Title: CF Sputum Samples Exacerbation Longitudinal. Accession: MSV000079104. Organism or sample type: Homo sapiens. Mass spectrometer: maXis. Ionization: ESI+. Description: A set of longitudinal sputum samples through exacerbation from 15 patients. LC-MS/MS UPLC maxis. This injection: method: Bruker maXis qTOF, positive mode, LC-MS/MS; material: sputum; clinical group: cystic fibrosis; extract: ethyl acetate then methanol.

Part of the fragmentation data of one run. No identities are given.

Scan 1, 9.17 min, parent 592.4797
| m/z | rel. int. |
|---|---|
| 104.1080 | 89 |
| 105.1097 | 16 |
| 125.0008 | 16 |
| 165.0904 | 20 |
| 166.0866 | 19 |
| 184.0723 | 20 |
| 185.0885 | 9 |
| 211.1197 | 21 |
| 240.0642 | 23 |
| 253.1488 | 11 |
| 258.2981 | 20 |
| 293.1824 | 20 |
| 319.1870 | 9 |
| 325.1668 | 14 |
| 327.3380 | 15 |
| 339.2549 | 19 |
| 366.8928 | 8 |
| 367.3046 | 20 |
| 368.3237 | 13 |
| 370.9562 | 15 |
| 380.3486 | 30 |
| 390.8641 | 18 |
| 393.1386 | 11 |
| 422.3744 | 12 |
| 426.8404 | 13 |
| 430.8504 | 29 |
| 442.8047 | 14 |
| 456.8220 | 16 |
| 461.8167 | 14 |
| 514.4432 | 13 |
| 531.3814 | 13 |
| 560.3659 | 14 |
| 589.4338 | 15 |
| 590.3135 | 13 |
| 590.4440 | 8 |
| 592.4796 | 100 |

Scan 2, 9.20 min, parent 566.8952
| m/z | rel. int. |
|---|---|
| 90.9823 | 12 |
| 104.1123 | 19 |
| 158.9656 | 40 |
| 163.0536 | 11 |
| 179.0705 | 14 |
| 184.0745 | 28 |
| 208.9882 | 5 |
| 226.9539 | 100 |
| 227.2878 | 3 |
| 227.9544 | 26 |
| 270.0884 | 12 |
| 316.8694 | 11 |
| 322.8705 | 11 |
| 362.2416 | 12 |
| 363.9406 | 7 |
| 371.1709 | 13 |
| 390.8453 | 7 |
| 413.3471 | 11 |
| 434.8876 | 11 |
| 495.7964 | 7 |
| 507.4254 | 14 |
| 546.5961 | 11 |
| 552.3388 | 9 |
| 564.4012 | 9 |

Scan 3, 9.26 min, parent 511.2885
| m/z | rel. int. |
|---|---|
| 142.9403 | 100 |
| 142.9615 | 7 |
| 144.9362 | 28 |
| 145.0248 | 7 |
| 175.0295 | 33 |
| 242.9343 | 15 |
| 249.9764 | 24 |
| 254.2836 | 17 |
| 255.2843 | 19 |
| 257.0203 | 26 |
| 280.9163 | 24 |
| 300.9171 | 19 |
| 323.3677 | 18 |
| 332.8812 | 20 |
| 372.7946 | 17 |
| 376.9136 | 26 |
| 406.4610 | 22 |
| 406.7941 | 9 |
| 406.8584 | 7 |
| 406.9226 | 5 |
| 444.8256 | 29 |
| 492.5447 | 22 |
| 509.3254 | 26 |
| 509.5009 | 22 |

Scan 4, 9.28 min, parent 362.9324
| m/z | rel. int. |
|---|---|
| 158.9675 | 100 |
| 159.9629 | 76 |
| 217.0337 | 76 |
| 231.0538 | 78 |
| 232.0623 | 75 |
| 240.0642 | 71 |
| 269.1309 | 87 |
| 282.8846 | 75 |
| 300.8984 | 67 |
| 305.1750 | 98 |

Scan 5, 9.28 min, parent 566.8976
| m/z | rel. int. |
|---|---|
| 104.1051 | 39 |
| 129.0545 | 32 |
| 147.0692 | 16 |
| 158.9667 | 31 |
| 163.1095 | 11 |
| 164.9242 | 15 |
| 165.0930 | 19 |
| 200.9563 | 6 |
| 226.7420 | 10 |
| 226.9520 | 100 |
| 227.0088 | 16 |
| 227.0598 | 12 |
| 227.9514 | 40 |
| 230.9237 | 12 |
| 246.1211 | 11 |
| 270.9820 | 13 |
| 284.2887 | 13 |
| 293.9326 | 7 |
| 311.2931 | 11 |
| 322.8669 | 15 |
| 338.8738 | 14 |
| 340.9286 | 11 |
| 340.9837 | 12 |
| 341.7816 | 8 |
| 343.2107 | 12 |
| 352.1501 | 12 |
| 372.1646 | 14 |
| 390.8650 | 9 |
| 410.9068 | 5 |
| 435.8260 | 14 |
| 478.4686 | 12 |
| 501.3245 | 11 |
| 523.3651 | 19 |
| 543.2140 | 3 |
| 564.5809 | 9 |

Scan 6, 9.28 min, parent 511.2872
| m/z | rel. int. |
|---|---|
| 121.0605 | 17 |
| 129.9803 | 14 |
| 142.9391 | 100 |
| 162.8681 | 19 |
| 165.0546 | 18 |
| 173.1284 | 27 |
| 221.1194 | 32 |
| 227.2068 | 16 |
| 241.2992 | 9 |
| 241.9210 | 21 |
| 254.2773 | 28 |
| 265.1073 | 20 |
| 265.2175 | 6 |
| 282.3190 | 12 |
| 307.8126 | 5 |
| 376.8634 | 14 |
| 382.8367 | 18 |
| 427.0089 | 27 |
| 444.3263 | 15 |
| 450.2990 | 17 |
| 478.2770 | 19 |
| 503.3629 | 19 |
| 506.3187 | 18 |
| 508.5064 | 18 |
| 509.3175 | 23 |
| 509.3820 | 17 |
| 509.4359 | 19 |
| 509.5122 | 17 |

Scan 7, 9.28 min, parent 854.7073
| m/z | rel. int. |
|---|---|
| 104.1105 | 15 |
| 166.0635 | 8 |
| 169.0545 | 7 |
| 184.0758 | 100 |
| 186.1650 | 7 |
| 197.0818 | 9 |
| 207.9996 | 9 |
| 283.0217 | 9 |
| 291.1278 | 11 |
| 294.9469 | 10 |
| 364.2102 | 9 |
| 378.9138 | 8 |
| 412.9183 | 9 |
| 413.2662 | 9 |
| 424.9018 | 8 |
| 440.5211 | 9 |
| 447.9022 | 8 |
| 466.8686 | 9 |
| 498.9098 | 8 |
| 537.8513 | 8 |
| 557.8201 | 10 |
| 582.8712 | 9 |
| 583.9961 | 11 |
| 585.8300 | 8 |
| 595.8339 | 10 |
| 600.5115 | 10 |
| 603.8422 | 9 |
| 631.4245 | 8 |
| 650.8909 | 8 |
| 698.6730 | 8 |
| 723.5076 | 8 |
| 785.6494 | 7 |
| 786.5087 | 7 |
| 795.5848 | 7 |
| 797.5341 | 10 |
| 854.7153 | 32 |

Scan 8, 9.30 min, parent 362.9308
| m/z | rel. int. |
|---|---|
| 90.9785 | 30 |
| 109.0980 | 27 |
| 119.0826 | 37 |
| 158.9650 | 100 |
| 184.0772 | 26 |
| 195.1782 | 21 |
| 226.9572 | 79 |
| 232.0714 | 33 |
| 242.0479 | 27 |
| 250.0645 | 16 |
| 262.2634 | 7 |
| 300.8890 | 31 |
| 360.2255 | 26 |
| 360.3653 | 6 |
| 361.2172 | 23 |
| 361.3369 | 16 |
| 361.3672 | 7 |

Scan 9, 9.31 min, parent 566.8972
| m/z | rel. int. |
|---|---|
| 104.1051 | 32 |
| 106.9509 | 18 |
| 124.9986 | 14 |
| 135.0038 | 15 |
| 136.0882 | 15 |
| 158.9673 | 40 |
| 160.9662 | 12 |
| 184.0739 | 13 |
| 226.9545 | 100 |
| 226.9938 | 15 |
| 227.2758 | 6 |
| 227.9602 | 23 |
| 274.9178 | 12 |
| 278.0948 | 9 |
| 283.1121 | 14 |
| 328.3218 | 14 |
| 360.1198 | 10 |
| 363.2916 | 10 |
| 365.0995 | 11 |
| 366.8928 | 9 |
| 368.8816 | 15 |
| 383.1327 | 11 |
| 383.1950 | 7 |
| 433.2995 | 9 |
| 437.2190 | 8 |
| 460.8079 | 9 |
| 531.0007 | 8 |
| 544.8805 | 7 |

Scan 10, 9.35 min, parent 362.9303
| m/z | rel. int. |
|---|---|
| 158.9426 | 16 |
| 158.9660 | 100 |
| 159.9654 | 18 |
| 161.1506 | 9 |
| 184.0743 | 25 |
| 184.1718 | 6 |
| 217.1304 | 19 |
| 226.9540 | 61 |
| 243.0553 | 17 |
| 262.2570 | 15 |
| 263.0988 | 16 |
| 300.8999 | 15 |
| 317.2095 | 12 |
| 361.1478 | 13 |
| 361.1856 | 10 |
| 361.2361 | 19 |
| 361.2764 | 5 |
| 361.3823 | 11 |

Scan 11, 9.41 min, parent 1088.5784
| m/z | rel. int. |
|---|---|
| 208.9364 | 11 |
| 358.1585 | 14 |
| 408.1641 | 14 |
| 423.2747 | 13 |
| 459.1688 | 15 |
| 552.4464 | 14 |
| 634.4988 | 19 |
| 674.2655 | 12 |
| 685.4898 | 14 |
| 693.5325 | 14 |
| 726.5636 | 19 |
| 783.9155 | 11 |
| 790.5269 | 12 |
| 794.7460 | 18 |
| 812.5856 | 12 |
| 815.4701 | 12 |
| 859.6196 | 15 |
| 873.5514 | 11 |
| 884.1595 | 16 |
| 884.6139 | 100 |
| 884.7242 | 21 |
| 885.2341 | 14 |
| 885.6265 | 71 |
| 886.6292 | 37 |
| 898.7532 | 11 |
| 906.5967 | 53 |
| 907.6174 | 22 |
| 908.5554 | 15 |
| 952.5839 | 21 |
| 953.2896 | 12 |
| 953.5729 | 12 |
| 975.0914 | 15 |
| 996.6874 | 11 |
| 1017.6181 | 11 |
| 1026.5830 | 17 |
| 1042.5920 | 14 |

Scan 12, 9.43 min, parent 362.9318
| m/z | rel. int. |
|---|---|
| 90.9785 | 83 |
| 108.0880 | 86 |
| 124.9986 | 30 |
| 158.9665 | 84 |
| 159.9704 | 63 |
| 226.9549 | 72 |
| 236.1395 | 49 |
| 263.2668 | 42 |
| 300.8827 | 63 |
| 349.1947 | 100 |

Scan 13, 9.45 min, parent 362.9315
| m/z | rel. int. |
|---|---|
| 90.9791 | 54 |
| 107.0456 | 65 |
| 158.9655 | 100 |
| 159.9654 | 46 |
| 184.0745 | 58 |
| 226.9516 | 100 |
| 262.2312 | 49 |
| 263.2603 | 59 |
| 278.9118 | 15 |
| 300.8792 | 49 |
| 300.9275 | 12 |
| 305.2133 | 20 |
| 306.1737 | 50 |
| 344.2365 | 42 |
| 360.3691 | 39 |
| 361.1486 | 54 |
| 361.2308 | 42 |
| 361.2877 | 49 |

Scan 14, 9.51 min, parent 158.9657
| m/z | rel. int. |
|---|---|
| 117.0563 | 40 |
| 122.4066 | 18 |
| 146.0860 | 100 |

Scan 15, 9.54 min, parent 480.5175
| m/z | rel. int. |
|---|---|
| 115.1157 | 7 |
| 139.0715 | 9 |
| 159.1057 | 3 |
| 162.9418 | 7 |
| 219.0968 | 8 |
| 230.9328 | 8 |
| 256.2679 | 8 |
| 258.2821 | 7 |
| 261.7609 | 2 |
| 264.2623 | 6 |
| 322.8669 | 8 |
| 349.0720 | 6 |
| 353.2715 | 6 |
| 404.8497 | 2 |
| 406.2765 | 5 |
| 415.2672 | 7 |
| 421.2790 | 9 |
| 441.2942 | 7 |
| 441.3235 | 3 |
| 442.2982 | 5 |
| 475.9470 | 7 |
| 478.2814 | 12 |
| 478.3162 | 2 |
| 478.3467 | 5 |
| 480.5201 | 100 |

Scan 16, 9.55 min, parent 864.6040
| m/z | rel. int. |
|---|---|
| 184.0799 | 27 |
| 188.0967 | 27 |
| 207.9939 | 25 |
| 216.9311 | 31 |
| 226.9561 | 27 |
| 265.2670 | 34 |
| 279.2721 | 29 |
| 339.2901 | 34 |
| 366.2755 | 28 |
| 381.3195 | 31 |
| 520.5126 | 63 |
| 520.5642 | 30 |
| 521.5364 | 28 |
| 540.3208 | 27 |
| 561.5300 | 100 |
| 562.5410 | 38 |
| 563.5405 | 37 |
| 602.5518 | 32 |
| 612.7905 | 26 |
| 640.7555 | 28 |
| 666.4949 | 33 |
| 721.5031 | 28 |
| 725.5698 | 27 |
| 729.2054 | 30 |
| 735.5338 | 43 |
| 765.1011 | 33 |
| 789.5703 | 28 |
| 792.5594 | 35 |
| 794.5096 | 42 |
| 794.6158 | 34 |
| 795.6139 | 33 |
| 796.5151 | 42 |
| 797.6381 | 31 |
| 846.5794 | 26 |
| 846.6451 | 29 |
| 862.6799 | 29 |

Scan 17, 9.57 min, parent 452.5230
| m/z | rel. int. |
|---|---|
| 136.0023 | 15 |
| 171.0034 | 12 |
| 189.1339 | 7 |
| 197.0818 | 12 |
| 211.0937 | 7 |
| 215.0270 | 16 |
| 228.2682 | 25 |
| 242.2864 | 14 |
| 253.0063 | 5 |
| 280.1596 | 12 |
| 293.1688 | 14 |
| 301.1382 | 17 |
| 303.1238 | 17 |
| 336.3214 | 8 |
| 341.9803 | 6 |
| 344.0150 | 6 |
| 344.6538 | 5 |
| 363.2385 | 12 |
| 371.1517 | 9 |
| 372.1646 | 13 |
| 386.1929 | 9 |
| 413.2581 | 9 |
| 413.2864 | 13 |
| 446.8847 | 10 |
| 450.4384 | 14 |
| 452.5249 | 100 |

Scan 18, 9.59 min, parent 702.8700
| m/z | rel. int. |
|---|---|
| 95.0863 | 8 |
| 158.9627 | 8 |
| 184.0757 | 100 |
| 185.0758 | 14 |
| 217.0425 | 9 |
| 226.9543 | 44 |
| 261.2556 | 7 |
| 279.2642 | 7 |
| 294.9413 | 8 |
| 311.2641 | 10 |
| 313.2732 | 7 |
| 317.2202 | 8 |
| 329.2492 | 7 |
| 334.2807 | 7 |
| 337.2711 | 10 |
| 339.2929 | 14 |
| 340.2895 | 8 |
| 362.8441 | 7 |
| 362.9321 | 37 |
| 364.2710 | 7 |
| 365.2706 | 7 |
| 399.2072 | 7 |
| 437.1899 | 7 |
| 458.8575 | 13 |
| 515.4684 | 7 |
| 516.4567 | 8 |
| 517.4675 | 9 |
| 531.0328 | 7 |
| 544.8015 | 7 |
| 560.4696 | 7 |
| 633.4265 | 8 |
| 636.1392 | 7 |
| 641.4708 | 7 |
| 643.5848 | 8 |
| 686.6471 | 7 |
| 700.5944 | 7 |

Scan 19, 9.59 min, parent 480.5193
| m/z | rel. int. |
|---|---|
| 119.0913 | 15 |
| 123.9417 | 12 |
| 162.9365 | 11 |
| 206.0953 | 8 |
| 230.9340 | 9 |
| 232.9362 | 8 |
| 236.2466 | 9 |
| 240.9284 | 12 |
| 247.0649 | 4 |
| 261.1366 | 8 |
| 264.2672 | 9 |
| 304.9456 | 2 |
| 307.1879 | 8 |
| 333.1136 | 13 |
| 347.8832 | 5 |
| 354.3795 | 11 |
| 400.8631 | 8 |
| 422.8122 | 6 |
| 441.2984 | 18 |
| 475.3828 | 4 |
| 477.9942 | 5 |
| 478.4540 | 10 |
| 478.5378 | 8 |
| 480.5184 | 100 |

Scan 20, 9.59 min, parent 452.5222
| m/z | rel. int. |
|---|---|
| 146.9823 | 12 |
| 158.9702 | 14 |
| 187.9260 | 11 |
| 194.9391 | 12 |
| 205.9182 | 7 |
| 228.2670 | 10 |
| 238.1163 | 13 |
| 240.9191 | 12 |
| 243.2880 | 14 |
| 287.1279 | 15 |
| 301.1485 | 10 |
| 315.1606 | 14 |
| 320.1228 | 12 |
| 320.2260 | 13 |
| 322.8633 | 11 |
| 343.1996 | 9 |
| 382.3112 | 11 |
| 413.2714 | 15 |
| 450.5102 | 8 |
| 452.5237 | 100 |

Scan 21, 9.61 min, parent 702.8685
| m/z | rel. int. |
|---|---|
| 95.0863 | 7 |
| 98.9874 | 7 |
| 121.1065 | 10 |
| 123.9417 | 7 |
| 140.1461 | 11 |
| 158.9657 | 25 |
| 164.0156 | 11 |
| 183.1522 | 8 |
| 184.0760 | 90 |
| 185.0788 | 11 |
| 186.0808 | 8 |
| 216.9223 | 9 |
| 226.9516 | 100 |
| 227.9629 | 11 |
| 242.9467 | 7 |
| 243.1856 | 9 |
| 255.2271 | 8 |
| 265.9668 | 9 |
| 270.9788 | 12 |
| 294.9418 | 15 |
| 339.2910 | 10 |
| 362.9297 | 25 |
| 364.2727 | 10 |
| 365.2702 | 10 |
| 383.8849 | 9 |
| 396.8923 | 8 |
| 415.2105 | 7 |
| 419.2716 | 9 |
| 430.9203 | 10 |
| 498.9077 | 7 |
| 540.5825 | 11 |
| 598.9519 | 8 |
| 642.4695 | 9 |
| 660.3284 | 8 |
| 699.5493 | 8 |
| 700.6050 | 7 |

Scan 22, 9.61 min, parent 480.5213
| m/z | rel. int. |
|---|---|
| 140.9601 | 14 |
| 148.1088 | 4 |
| 160.9587 | 5 |
| 194.9308 | 5 |
| 216.9194 | 8 |
| 221.0809 | 8 |
| 221.1164 | 7 |
| 230.9328 | 10 |
| 232.9301 | 9 |
| 252.2661 | 7 |
| 256.2670 | 10 |
| 261.1044 | 10 |
| 276.9344 | 11 |
| 291.1176 | 7 |
| 301.1382 | 6 |
| 322.8669 | 8 |
| 323.1495 | 12 |
| 343.1407 | 8 |
| 344.8534 | 7 |
| 409.3027 | 9 |
| 441.3193 | 7 |
| 442.3191 | 15 |
| 463.2591 | 11 |
| 478.2727 | 10 |
| 478.5382 | 10 |
| 480.5172 | 100 |

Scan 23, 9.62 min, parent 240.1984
| m/z | rel. int. |
|---|---|
| 115.0944 | 22 |
| 116.0658 | 36 |
| 130.0779 | 29 |
| 172.0251 | 25 |
| 185.0695 | 31 |
| 189.1421 | 100 |
| 198.1057 | 34 |
| 223.1245 | 25 |
| 225.1296 | 21 |

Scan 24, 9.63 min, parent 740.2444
| m/z | rel. int. |
|---|---|
| 146.9799 | 3 |
| 164.0128 | 3 |
| 184.0756 | 41 |
| 186.0754 | 4 |
| 200.9535 | 3 |
| 226.9549 | 5 |
| 262.1571 | 3 |
| 306.2886 | 4 |
| 336.8472 | 3 |
| 336.9349 | 5 |
| 363.2992 | 3 |
| 365.3049 | 4 |
| 370.8795 | 4 |
| 381.3089 | 3 |
| 404.9097 | 3 |
| 430.9183 | 5 |
| 451.0934 | 4 |
| 497.2200 | 3 |
| 527.3062 | 4 |
| 536.5090 | 4 |
| 548.8597 | 5 |
| 602.5616 | 4 |
| 603.5418 | 5 |
| 628.7868 | 4 |
| 681.4833 | 9 |
| 682.4814 | 5 |
| 695.3208 | 3 |
| 699.2200 | 100 |
| 700.2175 | 22 |
| 701.2184 | 57 |
| 702.2157 | 13 |
| 702.5184 | 4 |
| 703.2340 | 3 |
| 717.2399 | 5 |
| 717.3074 | 4 |
| 738.5568 | 14 |

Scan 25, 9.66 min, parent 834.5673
| m/z | rel. int. |
|---|---|
| 146.9823 | 22 |
| 164.0105 | 21 |
| 184.0769 | 43 |
| 208.0026 | 47 |
| 243.0708 | 22 |
| 294.9469 | 19 |
| 362.9346 | 21 |
| 414.8780 | 25 |
| 424.9142 | 19 |
| 430.9225 | 27 |
| 441.3130 | 32 |
| 498.8278 | 20 |
| 575.4953 | 20 |
| 596.9177 | 21 |
| 602.3760 | 21 |
| 614.8022 | 19 |
| 638.4720 | 30 |
| 649.5157 | 21 |
| 650.5153 | 19 |
| 653.5491 | 23 |
| 693.6635 | 22 |
| 697.5219 | 22 |
| 698.5372 | 36 |
| 707.5064 | 23 |
| 708.5222 | 26 |
| 709.5268 | 26 |
| 751.5207 | 20 |
| 765.5804 | 19 |
| 766.5853 | 100 |
| 766.7314 | 19 |
| 767.5860 | 54 |
| 768.5938 | 29 |
| 772.5508 | 20 |
| 776.5996 | 20 |
| 801.5155 | 21 |
| 830.6404 | 25 |

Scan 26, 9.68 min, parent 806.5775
| m/z | rel. int. |
|---|---|
| 120.9686 | 23 |
| 137.1349 | 21 |
| 146.9811 | 44 |
| 171.1153 | 19 |
| 184.0787 | 47 |
| 226.9549 | 26 |
| 265.2564 | 19 |
| 265.9647 | 28 |
| 269.2289 | 19 |
| 270.9826 | 47 |
| 330.2792 | 19 |
| 337.2784 | 32 |
| 361.2787 | 46 |
| 382.2684 | 18 |
| 389.3084 | 18 |
| 441.3109 | 26 |
| 446.9016 | 19 |
| 524.3398 | 19 |
| 582.8376 | 18 |
| 621.4841 | 35 |
| 623.5026 | 26 |
| 624.5087 | 35 |
| 625.5302 | 27 |
| 736.6406 | 18 |
| 740.5630 | 28 |
| 745.5046 | 23 |
| 746.4815 | 44 |
| 747.4991 | 24 |
| 748.5137 | 23 |
| 749.5143 | 37 |
| 750.5248 | 29 |
| 760.5278 | 20 |
| 766.5878 | 26 |
| 793.5907 | 18 |
| 804.5664 | 93 |
| 806.5726 | 100 |

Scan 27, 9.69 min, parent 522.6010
| m/z | rel. int. |
|---|---|
| 239.9686 | 10 |
| 252.8851 | 11 |
| 300.8999 | 7 |
| 301.2141 | 8 |
| 391.8553 | 7 |
| 407.8867 | 11 |
| 432.3596 | 9 |
| 480.5251 | 15 |
| 482.2416 | 11 |
| 491.3044 | 11 |
| 516.2866 | 3 |
| 517.5308 | 5 |
| 519.1757 | 3 |
| 520.2282 | 4 |
| 520.3871 | 8 |
| 520.5869 | 7 |
| 522.6000 | 100 |

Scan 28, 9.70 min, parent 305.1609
| m/z | rel. int. |
|---|---|
| 91.0545 | 19 |
| 128.9522 | 26 |
| 193.0763 | 30 |
| 212.2372 | 100 |
| 213.2389 | 43 |
| 262.1184 | 24 |
| 291.1923 | 26 |
| 303.1896 | 28 |
| 305.1619 | 28 |

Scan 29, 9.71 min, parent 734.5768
| m/z | rel. int. |
|---|---|
| 135.0500 | 7 |
| 147.1657 | 7 |
| 158.9632 | 6 |
| 184.0753 | 100 |
| 185.0797 | 10 |
| 186.0781 | 16 |
| 226.9517 | 12 |
| 228.9621 | 5 |
| 302.1163 | 8 |
| 306.2851 | 7 |
| 319.1585 | 7 |
| 321.2347 | 6 |
| 346.2000 | 5 |
| 378.8983 | 7 |
| 383.1054 | 5 |
| 394.8926 | 5 |
| 441.3109 | 5 |
| 461.8723 | 6 |
| 491.8162 | 5 |
| 492.1517 | 5 |
| 496.3347 | 6 |
| 508.8431 | 6 |
| 514.9398 | 5 |
| 542.4999 | 6 |
| 546.7822 | 5 |
| 548.8085 | 6 |
| 553.3636 | 5 |
| 588.5499 | 7 |
| 595.5570 | 7 |
| 602.2783 | 8 |
| 628.9565 | 9 |
| 668.6074 | 5 |
| 670.5550 | 6 |
| 677.4734 | 5 |
| 707.4910 | 6 |
| 731.5934 | 6 |

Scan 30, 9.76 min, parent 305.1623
| m/z | rel. int. |
|---|---|
| 91.0555 | 50 |
| 212.2316 | 31 |
| 213.0558 | 33 |
| 213.2476 | 40 |
| 278.1479 | 27 |
| 302.1648 | 48 |
| 305.1640 | 100 |
